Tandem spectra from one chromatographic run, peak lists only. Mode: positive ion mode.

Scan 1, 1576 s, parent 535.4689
<pre>
(535.469, 999);
(444.374, 105);
(183.117, 44);
(177.164, 53);
(171.117, 37);
(157.101, 50);
(147.117, 50);
(145.101, 57);
(143.085, 37);
(121.101, 68);
(119.086, 79);
(107.086, 53);
(105.070, 116);
(95.085, 40)
</pre>

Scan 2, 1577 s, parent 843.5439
<pre>
(843.542, 172);
(566.248, 412);
(565.245, 999);
(521.255, 72);
(504.247, 224);
(503.244, 613);
(491.207, 68);
(489.224, 73);
(488.220, 185);
(473.196, 113);
(460.225, 106);
(445.202, 97);
(420.229, 101);
(405.207, 121)
</pre>

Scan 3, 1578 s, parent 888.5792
<pre>
(888.572, 999);
(886.555, 119);
(505.224, 152);
(473.232, 153);
(462.237, 123);
(461.232, 363);
(460.225, 385);
(459.218, 323);
(447.217, 203);
(446.208, 211);
(445.202, 245);
(434.242, 125);
(433.239, 231);
(431.187, 218)
</pre>

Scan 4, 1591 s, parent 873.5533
<pre>
(873.552, 999);
(871.573, 308);
(596.257, 258);
(595.255, 577);
(593.274, 171);
(536.237, 159);
(535.234, 398);
(463.210, 186);
(462.205, 303);
(461.231, 134);
(461.197, 218);
(435.217, 264);
(434.210, 174);
(433.202, 141)
</pre>

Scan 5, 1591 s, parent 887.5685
<pre>
(887.564, 339);
(885.552, 301);
(591.260, 260);
(576.268, 436);
(575.265, 999);
(547.269, 342);
(505.224, 172);
(487.248, 194);
(473.234, 319);
(461.233, 247);
(460.225, 531);
(459.218, 559);
(445.238, 167);
(445.201, 263)
</pre>

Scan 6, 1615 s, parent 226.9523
<pre>
(174.987, 53);
(172.988, 107);
(162.993, 130);
(158.964, 53);
(90.977, 999)
</pre>

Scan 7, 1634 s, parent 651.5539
<pre>
(651.553, 999);
(649.452, 46)
</pre>

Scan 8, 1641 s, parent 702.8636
<pre>
(498.902, 20);
(430.914, 84);
(362.927, 232);
(294.939, 104);
(227.955, 33);
(226.952, 999);
(158.964, 117);
(90.977, 418)
</pre>

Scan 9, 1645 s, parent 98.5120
<pre>
(97.010, 181);
(96.009, 188);
(88.004, 248);
(87.004, 999);
(83.997, 54);
(82.996, 180);
(81.937, 243);
(78.999, 108);
(77.999, 368);
(74.937, 43);
(72.937, 395);
(68.993, 65);
(57.935, 82);
(55.934, 124)
</pre>

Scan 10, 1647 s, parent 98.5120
<pre>
(97.010, 71);
(96.999, 38);
(96.009, 185);
(88.004, 113);
(87.004, 999);
(86.007, 39);
(82.996, 195);
(81.937, 223);
(78.999, 55);
(77.999, 410);
(72.937, 407);
(68.993, 53);
(57.935, 57);
(55.934, 89)
</pre>

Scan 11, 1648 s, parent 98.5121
<pre>
(97.010, 52);
(97.000, 37);
(96.009, 174);
(88.004, 95);
(87.004, 999);
(86.006, 47);
(83.997, 24);
(82.996, 280);
(81.937, 147);
(78.999, 40);
(77.999, 500);
(72.937, 253);
(68.993, 79);
(55.934, 40)
</pre>

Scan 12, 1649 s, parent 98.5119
<pre>
(97.009, 26);
(97.000, 39);
(96.009, 177);
(88.004, 84);
(87.004, 999);
(86.006, 59);
(82.996, 236);
(81.937, 144);
(78.999, 46);
(77.999, 546);
(77.001, 23);
(72.937, 270);
(68.993, 91);
(55.934, 41)
</pre>

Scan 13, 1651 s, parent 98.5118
<pre>
(97.009, 47);
(97.000, 55);
(96.009, 174);
(88.004, 67);
(87.004, 999);
(86.007, 52);
(82.996, 308);
(81.937, 149);
(78.999, 41);
(77.999, 560);
(77.001, 25);
(72.937, 247);
(68.993, 78);
(55.934, 29)
</pre>

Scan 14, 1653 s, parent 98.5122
<pre>
(97.009, 34);
(97.000, 41);
(96.009, 158);
(88.004, 44);
(87.004, 999);
(86.006, 41);
(82.996, 256);
(81.937, 131);
(78.998, 27);
(77.999, 526);
(77.001, 24);
(72.937, 212);
(68.993, 67);
(55.934, 39)
</pre>

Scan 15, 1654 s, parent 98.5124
<pre>
(97.009, 47);
(97.000, 42);
(96.009, 145);
(88.004, 50);
(87.004, 999);
(86.007, 47);
(82.997, 201);
(81.937, 219);
(77.999, 472);
(72.937, 392);
(70.942, 25);
(68.993, 56);
(55.934, 76)
</pre>

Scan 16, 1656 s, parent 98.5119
<pre>
(97.009, 47);
(97.000, 41);
(96.009, 190);
(88.004, 59);
(87.004, 999);
(86.007, 71);
(82.996, 297);
(81.937, 161);
(78.999, 32);
(77.999, 580);
(77.001, 30);
(72.937, 260);
(68.993, 87);
(55.934, 40)
</pre>

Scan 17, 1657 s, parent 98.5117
<pre>
(97.010, 29);
(97.000, 48);
(96.009, 180);
(88.005, 53);
(87.004, 999);
(86.006, 39);
(82.996, 225);
(81.938, 138);
(78.999, 27);
(77.999, 481);
(77.001, 26);
(72.937, 276);
(68.994, 70);
(55.934, 42)
</pre>

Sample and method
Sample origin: Pseudo-nitzschia multistriata
Acquired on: Bruker Daltonics maXis series
Preparation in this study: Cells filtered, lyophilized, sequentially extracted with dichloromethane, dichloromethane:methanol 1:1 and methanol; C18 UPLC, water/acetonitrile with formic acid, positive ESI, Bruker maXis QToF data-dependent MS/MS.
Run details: medium: artificial sea water; material: cell pellet endo-metabolites
Data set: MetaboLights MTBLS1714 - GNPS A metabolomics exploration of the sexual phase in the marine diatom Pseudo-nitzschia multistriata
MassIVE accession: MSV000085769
